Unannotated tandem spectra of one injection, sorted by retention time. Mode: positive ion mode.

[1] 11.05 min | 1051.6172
291.2148	5
454.0241	5
476.3288	5
527.3904	4
528.1207	5
584.1653	7
639.2288	6
640.2228	5
1049.5968	29
1051.6204	100

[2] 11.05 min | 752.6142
227.1996	100
228.2056	12
295.2600	5
309.2817	7
311.2896	5
469.2923	5
749.5724	16
750.5046	8
750.5767	9
752.6095	100

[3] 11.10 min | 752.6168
147.1159	4
227.2001	100
228.2054	12
465.3724	4
549.4294	4
749.5552	7
749.5978	5
750.5283	4
750.5866	4
752.6085	80

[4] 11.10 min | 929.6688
115.0766	45
117.0881	36
157.1219	46
175.1336	99
233.1761	74
389.2491	32
926.6890	49
927.6500	37
927.6918	66
929.6752	100

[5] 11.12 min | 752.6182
133.0838	4
134.0863	3
227.1998	100
228.2020	11
271.2613	5
311.2880	7
359.2764	4
748.6464	3
749.5849	5
752.6136	41

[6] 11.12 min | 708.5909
227.2002	69
228.2023	12
309.2789	8
311.2937	8
312.3013	5
365.1343	100
366.1414	32
367.1460	8
427.3025	4
705.4792	4

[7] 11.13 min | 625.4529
87.0465	16
115.0749	14
117.0902	28
157.1216	17
211.0926	23
447.2941	16
505.3329	16
621.4152	27
623.4615	100
623.5137	32

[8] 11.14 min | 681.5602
283.2600	5
284.2663	6
337.1039	47
338.1058	11
365.1342	82
366.1377	24
367.1417	3
527.4006	2
679.5465	39
681.5616	100

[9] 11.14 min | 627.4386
117.0923	69
175.1311	100
211.0964	54
307.2597	86
323.2533	49
389.2501	97
447.2968	89
505.3324	69
621.4153	53
625.4883	80

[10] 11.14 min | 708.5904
227.1991	69
228.2088	10
267.1561	4
311.2930	8
312.2926	4
365.1331	100
366.1403	18
427.3065	4
645.4620	6
708.5814	44

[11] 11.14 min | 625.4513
115.0779	31
117.0915	48
175.1310	58
211.0921	49
337.1013	31
389.2480	40
447.3000	50
563.3712	23
623.4662	100
623.5140	40

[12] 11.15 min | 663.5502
151.0686	12
227.1989	95
228.2042	12
310.2773	24
311.2914	12
312.2941	14
337.1017	12
365.1307	16
661.4721	16
663.5490	100

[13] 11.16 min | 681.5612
243.0976	4
283.2634	8
284.2661	6
337.1029	43
338.1073	8
365.1343	98
366.1351	22
678.5397	4
679.5441	40
681.5623	100

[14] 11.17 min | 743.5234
157.1217	14
175.1359	22
233.1740	12
291.2160	12
309.2773	100
310.2814	13
389.2462	17
563.3700	16
724.5755	14
741.5533	28

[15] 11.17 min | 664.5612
227.1988	100
283.2628	11
311.2917	24
312.2880	11
325.1941	17
365.1346	26
594.4536	9
660.4788	10
662.4912	12
664.5540	60

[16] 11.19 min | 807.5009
283.2603	11
284.2712	3
307.2601	5
309.2802	2
337.1060	26
381.2589	6
493.3840	100
494.3877	23
495.3819	3
804.6472	2

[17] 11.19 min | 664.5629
215.1436	8
227.1996	100
228.2020	19
233.1621	7
262.2491	8
312.2900	8
325.1966	14
365.1351	19
662.5043	8
664.5552	48

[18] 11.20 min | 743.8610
117.0909	35
157.1217	22
175.1336	33
215.1430	19
233.1742	26
309.2767	100
389.2566	29
447.2922	22
737.5160	20
741.5580	23

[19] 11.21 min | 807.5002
283.2625	2
337.1031	31
338.1067	5
381.2589	5
493.3852	100
494.3866	29
495.3930	6

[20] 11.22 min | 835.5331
309.2768	2
365.1347	69
366.1372	14
381.2587	4
493.3855	100
494.3875	28
495.3925	6
832.6751	3

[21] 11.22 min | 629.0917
117.0923	32
175.1320	31
283.2618	83
307.2633	34
389.2493	44
447.2923	63
505.3326	29
563.3722	43
621.4205	35
629.0934	100

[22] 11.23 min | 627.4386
117.0901	44
175.1324	37
233.1749	49
389.2484	70
409.2663	34
447.2917	100
505.3304	64
563.3751	61
621.4120	80
625.4929	49

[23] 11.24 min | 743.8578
117.0934	63
157.1207	49
166.1279	35
175.1349	93
233.1736	58
309.2763	100
447.2893	41
621.4115	36
741.5392	65
741.5738	56

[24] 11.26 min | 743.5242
117.0900	59
175.1310	55
186.1234	40
233.1747	48
309.2772	100
447.2867	34
679.4590	35
737.4992	39
741.5302	51
741.5755	43

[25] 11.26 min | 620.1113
117.0891	18
186.1234	14
227.1988	100
233.1736	25
273.2069	13
283.2604	22
363.2585	15
617.4657	13
617.5154	17
618.4613	14

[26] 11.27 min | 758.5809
184.0735	11
227.2059	16
337.1066	12
445.2320	29
621.4419	12
754.6116	12
755.5480	14
755.5887	17
756.5693	12
758.5794	100

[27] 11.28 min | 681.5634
283.2626	5
284.2673	2
337.1029	34
338.1074	8
365.1353	100
366.1384	18
367.1368	2
678.5368	4
679.5447	25
681.5626	93

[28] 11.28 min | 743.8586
117.0903	45
157.1222	23
175.1337	59
186.1249	23
233.1751	46
309.2776	100
467.3094	23
505.3354	27
737.5041	26
741.5443	49

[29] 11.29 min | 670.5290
283.2577	11
307.2588	20
311.2932	17
323.2549	32
365.1305	12
366.1360	12
385.2250	9
387.2585	15
668.5325	13
670.5298	100

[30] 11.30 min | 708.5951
227.1995	100
228.2035	13
229.2065	3
283.2630	3
311.2876	3
365.1358	39
366.1363	6
708.5849	29

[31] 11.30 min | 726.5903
121.1023	10
146.0945	7
262.2527	26
263.2512	12
284.2639	7
331.1955	7
469.2859	7
723.5602	31
724.5692	45
726.5929	100

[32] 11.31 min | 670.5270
307.2612	19
323.2566	28
325.1939	8
365.1363	10
383.2113	8
387.2481	18
388.2573	11
667.4929	9
668.5393	9
670.5317	100

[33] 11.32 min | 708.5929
227.1995	100
228.2031	15
229.2031	2
312.2893	2
365.1354	50
366.1394	10

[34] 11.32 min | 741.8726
117.0906	67
157.1219	43
175.1330	100
233.1732	94
389.2535	64
447.2946	64
467.3089	38
679.4554	42
737.5035	44
739.5842	67

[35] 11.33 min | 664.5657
85.1037	2
133.0864	4
201.1585	3
227.2001	100
228.2076	15
255.2315	3
283.2617	2
325.1972	3
365.1367	5
662.4935	3

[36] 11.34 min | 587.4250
210.1195	18
217.1169	11
273.1501	16
283.2615	90
284.2612	12
303.2028	18
323.2567	18
333.2060	25
334.2079	15
587.4270	100

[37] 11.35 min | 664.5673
227.1997	100
228.2010	9
311.2897	4
312.2944	3
325.2017	5
365.1395	7
383.2233	2
465.3559	2
553.3424	2
662.4915	3

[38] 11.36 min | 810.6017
95.1030	11
325.2679	12
337.1017	47
493.3849	64
494.3871	52
495.3658	10
675.5054	12
808.5822	14
808.6552	14
810.6049	100

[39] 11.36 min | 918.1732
117.0911	92
157.1194	60
175.1347	100
233.1748	47
679.4626	41
737.5027	62
914.6182	40
915.6817	49
915.7382	56
916.6240	62

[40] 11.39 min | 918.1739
175.1344	61
233.1700	77
349.2562	59
425.3083	45
447.2938	72
853.5991	49
914.6580	61
915.6574	65
915.6970	100
915.7462	44

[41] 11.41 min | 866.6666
211.1432	16
339.3253	14
365.1368	13
411.3354	12
862.6522	13
863.5932	16
863.6759	32
864.6650	27
864.7582	14
866.6735	100

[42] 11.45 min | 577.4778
227.2006	100
228.2053	25
319.2198	16
321.2298	11
337.1111	26
338.1086	15
366.1353	10
575.3599	9
575.4600	35
577.4721	76

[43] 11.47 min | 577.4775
183.0991	12
227.2006	100
228.2019	22
261.1136	8
319.2213	23
337.1069	17
365.1328	18
575.4100	12
575.4693	44
577.4776	48

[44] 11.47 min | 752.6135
220.2153	6
227.2007	39
309.2768	13
343.2229	6
411.2550	6
510.3380	6
625.4817	6
749.5698	9
749.6340	10
752.6049	100

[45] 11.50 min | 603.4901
297.2815	10
319.1878	100
319.2254	20
320.1878	10
321.1928	8
321.2431	17
365.1360	43
366.1352	10
601.4750	55
603.4811	36

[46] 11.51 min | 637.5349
227.1990	1
283.2586	2
325.2000	7
337.1042	3
365.1357	2
447.2866	2
525.3456	2
634.5181	2
635.5168	15
637.5358	100

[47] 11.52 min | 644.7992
115.0756	58
117.0923	63
157.1234	43
175.1317	67
291.2149	48
389.2527	52
447.2906	58
505.3267	69
563.3798	76
621.4136	100

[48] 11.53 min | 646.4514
117.0900	60
157.1203	45
175.1306	50
186.1220	38
233.1731	40
337.1052	100
505.3293	45
621.4263	39
643.4696	50
644.4917	47

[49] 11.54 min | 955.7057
115.0756	63
118.0923	39
157.1207	98
175.1332	79
206.1367	39
233.1746	53
291.2155	34
674.5049	35
952.7296	42
955.7048	100

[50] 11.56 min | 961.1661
117.0907	19
157.1238	20
175.1316	20
215.1424	19
505.3243	18
621.4158	18
958.1791	30
958.6926	65
959.2023	31
961.1631	100

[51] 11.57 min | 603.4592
317.1700	16
319.1866	100
320.1849	24
343.2239	11
347.2220	13
365.1428	15
365.1747	9
601.4637	12
601.5259	11
603.4547	46

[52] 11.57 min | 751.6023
175.1493	14
192.0793	11
227.1957	40
228.2059	22
301.2067	14
310.2816	25
748.5672	15
749.5670	16
749.6094	21
751.6026	100

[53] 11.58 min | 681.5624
227.1999	2
283.2583	2
284.2694	3
337.1024	52
338.1066	8
365.1343	100
366.1377	25
367.1357	3
679.5403	6
681.5632	46

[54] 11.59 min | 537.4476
95.0871	5
217.1613	5
227.2016	6
250.2507	4
262.2499	14
264.2776	5
265.2428	4
282.2781	4
535.4351	8
537.4439	100

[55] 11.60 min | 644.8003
115.0744	35
117.0901	48
157.1221	30
175.1332	100
233.1739	63
389.2502	39
447.2935	73
505.3373	70
563.3712	30
621.4177	55

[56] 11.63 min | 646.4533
117.0913	92
175.1355	82
233.1745	64
291.2173	51
389.2509	71
447.2904	100
505.3344	87
563.3779	69
621.4154	70
643.4845	47

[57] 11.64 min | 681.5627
283.2624	5
284.2736	4
337.1036	41
338.1094	7
339.1115	5
365.1362	100
366.1380	25
367.1387	4
679.5369	5
681.5650	74

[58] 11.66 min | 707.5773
151.1131	6
158.9686	4
227.1994	14
309.2783	8
310.2774	4
311.2930	13
365.1363	100
366.1387	20
367.1404	5
707.5790	70

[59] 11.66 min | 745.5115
117.0906	96
175.1333	93
233.1737	44
447.2923	58
563.3738	64
621.4205	67
676.5796	55
679.4560	74
737.5042	76
745.5197	100

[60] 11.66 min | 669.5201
311.2887	22
325.2009	20
337.1113	20
365.1327	69
366.1373	22
385.2366	65
387.2507	23
666.5765	28
667.5468	32
669.5258	100

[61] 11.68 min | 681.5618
283.2659	4
284.2646	8
337.1046	54
338.1083	16
365.1355	100
366.1381	25
367.1415	3
679.4776	2
679.5465	6
681.5624	73

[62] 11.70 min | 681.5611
227.1987	4
283.2626	5
337.1047	42
338.1067	11
365.1352	100
366.1384	29
367.1419	3
401.2303	3
679.5393	5
681.5628	70

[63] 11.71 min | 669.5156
283.2560	47
311.2980	41
325.1928	82
365.1335	100
387.2453	35
648.1107	30
648.4384	48
666.5719	98
667.5041	33
667.5604	38

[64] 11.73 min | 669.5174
283.2612	17
325.1965	16
365.1348	48
385.2308	21
387.2475	23
648.1036	16
648.4383	14
666.5649	18
667.5392	15
669.5208	100

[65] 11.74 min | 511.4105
109.0660	5
119.1015	6
121.1030	6
175.1420	6
227.1395	100
228.1473	9
256.2574	7
283.2603	9
308.2585	6
511.4095	57

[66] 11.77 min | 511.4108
109.0987	5
143.0765	4
209.0418	4
224.1233	3
227.1392	100
228.1342	5
245.1565	3
283.2656	4
315.2924	4
511.4110	31

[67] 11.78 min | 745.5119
117.0930	14
186.1246	19
337.1039	100
380.2436	14
496.3270	18
505.3305	19
525.3552	14
563.3831	17
737.4971	19
745.5127	41

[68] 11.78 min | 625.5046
207.1754	10
254.2840	10
277.1813	18
317.1605	12
343.2179	9
457.3528	10
622.5493	10
623.4637	14
623.5314	10
625.4987	100

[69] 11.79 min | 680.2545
280.2629	2
283.2639	12
284.2632	4
337.1024	45
338.1100	10
361.2350	3
365.1352	100
366.1400	25
677.5173	4

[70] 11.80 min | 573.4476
227.1995	100
228.2064	9
233.1163	12
261.1010	6
261.1460	5
283.2656	6
291.1830	5
337.1059	15
365.1337	17
573.4509	14

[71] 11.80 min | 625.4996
283.1620	9
284.1725	10
307.2650	10
343.2277	15
371.2534	21
397.2935	10
471.3790	13
622.5544	10
623.5405	10
625.4985	100

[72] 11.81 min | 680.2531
227.1962	2
262.2527	2
283.2625	12
284.2659	6
337.1039	39
338.1050	7
365.1339	100
366.1377	25
395.2514	2
676.5143	2

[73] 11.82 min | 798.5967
117.0905	82
157.1218	35
175.1322	90
176.1343	23
233.1745	100
291.2145	54
380.2401	34
679.4548	26
795.5696	44
796.5488	24

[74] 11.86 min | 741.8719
115.0740	34
117.0929	42
157.1225	40
175.1334	100
233.1744	58
447.2894	44
505.3354	44
563.3698	39
679.4626	56
737.4973	37

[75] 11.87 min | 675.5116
135.1175	4
227.2000	6
283.2623	37
284.2636	16
337.1043	29
365.1341	100
366.1400	7
389.2237	10
673.5021	10
675.5137	28

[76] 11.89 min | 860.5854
175.1362	13
233.1769	10
447.2913	10
679.4554	7
792.5946	100
793.5974	29
794.5978	7
814.5684	7
857.6620	8
858.6719	8

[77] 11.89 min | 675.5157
93.0694	4
227.2019	7
283.2613	60
284.2687	16
307.2590	8
337.1024	36
365.1360	100
366.1391	7
563.3801	5
675.5204	42

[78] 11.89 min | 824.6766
133.1022	9
255.2311	100
256.2318	11
277.1752	7
365.1346	7
383.3557	8
513.3158	11
737.5388	9
822.6454	7
824.6870	37

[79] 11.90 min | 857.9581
117.0926	14
175.1317	15
291.2198	12
505.3351	10
680.6245	14
792.5939	100
793.5988	33
814.5628	9
855.6282	8
855.7112	10

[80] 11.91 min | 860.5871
117.0932	11
157.1238	9
186.1273	10
233.1757	11
389.2590	8
525.3500	9
792.5971	100
793.6027	57
794.6041	11
853.5766	8

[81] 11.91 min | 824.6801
117.0933	6
255.2310	100
256.2370	6
337.1041	7
511.4181	5
697.4695	7
821.6279	10
822.6559	6
822.7040	5
824.6791	15

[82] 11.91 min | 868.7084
183.1013	11
255.2304	100
256.2339	23
284.2695	9
429.2806	11
692.6567	11
865.6823	11
865.7269	17
866.6821	54
868.7109	66

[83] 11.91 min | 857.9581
133.0870	22
157.1214	17
175.1335	37
233.1732	55
679.4640	18
792.5981	100
793.6016	44
854.6317	24
855.5660	19
855.6556	34

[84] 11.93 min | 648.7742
175.1337	4
233.1764	3
337.1046	100
338.1086	12
389.2502	4
447.2935	5
505.3370	3
563.3779	3
646.4865	2
648.7765	9

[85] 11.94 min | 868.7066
133.0874	18
211.2142	11
223.1337	9
255.2294	100
256.2346	17
283.2594	11
517.3146	10
865.6805	29
866.6601	31
868.7039	66

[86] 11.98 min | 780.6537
144.0974	6
255.2303	100
256.2328	14
283.2621	8
297.2792	7
338.1050	6
339.3135	6
429.3748	6
778.6241	8
780.6614	19

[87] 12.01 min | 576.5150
158.9675	11
227.1994	100
228.2057	14
235.1290	13
269.2430	19
313.0047	11
337.1042	27
338.0987	11
365.1323	42
366.1335	26

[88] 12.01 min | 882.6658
175.1459	16
226.9541	15
311.2928	36
323.2605	14
541.4139	14
879.6627	20
879.7189	25
880.6395	26
880.9429	14
882.6693	100

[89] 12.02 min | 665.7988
117.0920	12
157.1246	7
175.1343	13
233.1739	11
244.1622	9
365.1353	12
389.2493	12
445.2751	9
447.2922	9
663.5501	100

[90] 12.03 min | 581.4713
173.0322	7
226.9539	11
227.1930	7
262.2566	15
268.1573	7
280.2606	7
323.1850	8
353.2582	7
579.4902	9
581.4736	100

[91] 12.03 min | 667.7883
115.0756	31
117.0919	24
365.1359	63
389.2485	33
447.2934	35
505.3380	31
563.3745	34
664.5499	44
665.5607	100
667.7887	81

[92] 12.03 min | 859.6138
117.0886	60
157.1179	21
175.1290	23
233.1773	29
681.6186	25
792.5964	100
793.5956	45
856.7003	26
857.6161	21
859.6119	24

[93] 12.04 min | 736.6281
151.1086	10
255.2305	100
283.2573	16
284.2670	12
297.2762	9
339.2508	10
411.3699	9
453.2954	15
733.5987	8
736.6287	11

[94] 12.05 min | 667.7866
186.1254	29
438.2861	29
447.2899	35
467.3102	31
505.3277	48
563.3719	38
621.4221	34
664.5579	59
665.5568	73
667.7852	100

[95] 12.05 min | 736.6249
115.0778	9
255.2307	100
256.2314	29
283.2637	35
297.2769	10
453.3055	19
733.5886	17
734.5779	10
734.6152	11
736.6264	15

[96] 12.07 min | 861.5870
175.1320	9
467.3117	10
680.6121	9
737.4946	9
792.5968	100
793.5958	58
794.6101	18
853.5923	14
859.6598	10
861.5941	24

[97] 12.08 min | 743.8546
175.1311	27
233.1741	38
337.1075	15
397.3804	12
429.2589	17
554.8696	17
563.3711	19
737.4949	14
740.5882	15
741.5885	100

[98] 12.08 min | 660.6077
117.0909	13
175.1311	11
233.1768	20
309.2775	100
310.2794	28
311.2864	27
389.2483	11
447.2982	10
658.5830	12
660.6054	10

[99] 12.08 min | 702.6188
143.1086	10
158.9618	12
283.2572	11
309.2752	100
310.2764	10
311.2964	20
337.1105	12
365.1358	69
417.2557	12
700.5568	15

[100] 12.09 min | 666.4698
117.0902	40
157.1230	24
175.1312	43
233.1736	26
389.2491	33
447.2905	31
505.3375	29
621.4180	21
663.5560	100
664.5552	52

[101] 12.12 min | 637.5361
255.2315	2
283.2608	17
284.2638	6
285.2701	3
325.1993	8
337.1026	4
379.2555	9
415.9369	2
635.5219	14
637.5338	100

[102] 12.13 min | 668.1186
157.1213	45
175.1320	52
233.1744	48
409.2630	47
447.2917	84
505.3271	47
621.4190	49
664.5495	63
665.5543	94
668.1215	100

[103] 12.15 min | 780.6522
151.1121	4
255.2303	100
256.2382	12
262.1872	4
297.2787	4
323.1978	3
497.3117	4
777.6026	4
778.6511	3
780.6536	22

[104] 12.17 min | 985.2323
117.0930	76
157.1208	70
159.1365	44
175.1325	100
215.1423	66
233.1745	95
244.1648	67
302.2101	67
737.4990	51
985.2291	87

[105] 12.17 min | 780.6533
117.0923	3
243.1661	3
255.2300	100
256.2310	15
283.2618	9
299.2558	5
337.1020	4
777.5878	4
778.5905	6
780.6533	16

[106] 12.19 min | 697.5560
93.0721	8
233.0736	18
289.2666	9
337.1024	8
583.3865	9
631.4684	42
694.5550	11
695.5242	13
695.5734	40
697.5541	100

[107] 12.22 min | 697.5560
226.9472	8
233.0840	10
256.2247	10
283.2521	6
311.2869	8
385.2337	10
631.4720	16
632.4614	8
695.5688	28
697.5588	100

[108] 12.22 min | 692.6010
255.2010	9
255.2311	100
256.2347	29
283.2613	18
284.2566	9
297.2758	15
309.2774	12
380.7541	11
667.4587	8
667.7890	11

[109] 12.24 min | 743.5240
175.1339	8
244.1623	7
273.1904	6
352.2399	6
447.2933	8
467.2964	6
621.4169	7
739.6005	15
740.6075	13
741.5831	100

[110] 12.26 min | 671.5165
309.2805	14
365.1363	12
387.2480	48
388.2537	12
602.5141	15
667.7870	100
668.1224	52
668.4573	58
668.7886	33
671.5232	27

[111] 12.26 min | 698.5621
256.2220	9
289.1261	9
309.2758	40
415.2826	13
417.2341	9
441.3092	10
631.4628	19
632.4697	10
695.5650	26
698.5574	100

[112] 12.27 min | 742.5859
117.0944	14
184.8940	10
307.2574	13
447.2929	15
603.5239	12
677.4636	10
739.5192	11
739.6031	17
740.6149	23
742.5869	100

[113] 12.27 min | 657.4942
175.1319	15
233.1771	15
255.1537	8
309.2776	100
310.2798	23
311.2946	14
409.2638	11
505.3302	9
654.5270	17
655.5068	16

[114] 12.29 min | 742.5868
117.0943	14
255.1652	9
255.2309	9
256.2364	17
307.2621	21
679.4568	13
739.6208	20
740.5733	11
740.6189	33
742.5894	100

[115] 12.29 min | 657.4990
117.0923	25
283.2638	13
291.2154	16
309.2790	100
310.2802	28
447.2780	12
654.5172	25
655.4990	17
655.5367	16
657.5023	14

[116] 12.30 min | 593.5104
157.0987	1
158.9646	1
209.1324	1
251.1227	2
283.2639	4
284.2651	1
285.0169	1
285.2675	2
591.4944	5
593.5103	100

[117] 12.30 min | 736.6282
151.1138	6
255.2315	100
256.2357	31
257.2383	7
283.2628	29
297.2826	7
365.1327	5
733.6089	7
734.6122	5
736.6190	10

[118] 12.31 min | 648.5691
255.2281	11
256.2301	2
283.2581	3
309.2773	2
337.1034	100
338.1072	11

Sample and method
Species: Homo sapiens
Acquired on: maXis
Study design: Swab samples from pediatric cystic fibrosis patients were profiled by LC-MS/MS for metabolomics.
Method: maXis LC-MS/MS
Clinical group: pediatric cystic fibrosis
Title: Pediatric CF samples
MassIVE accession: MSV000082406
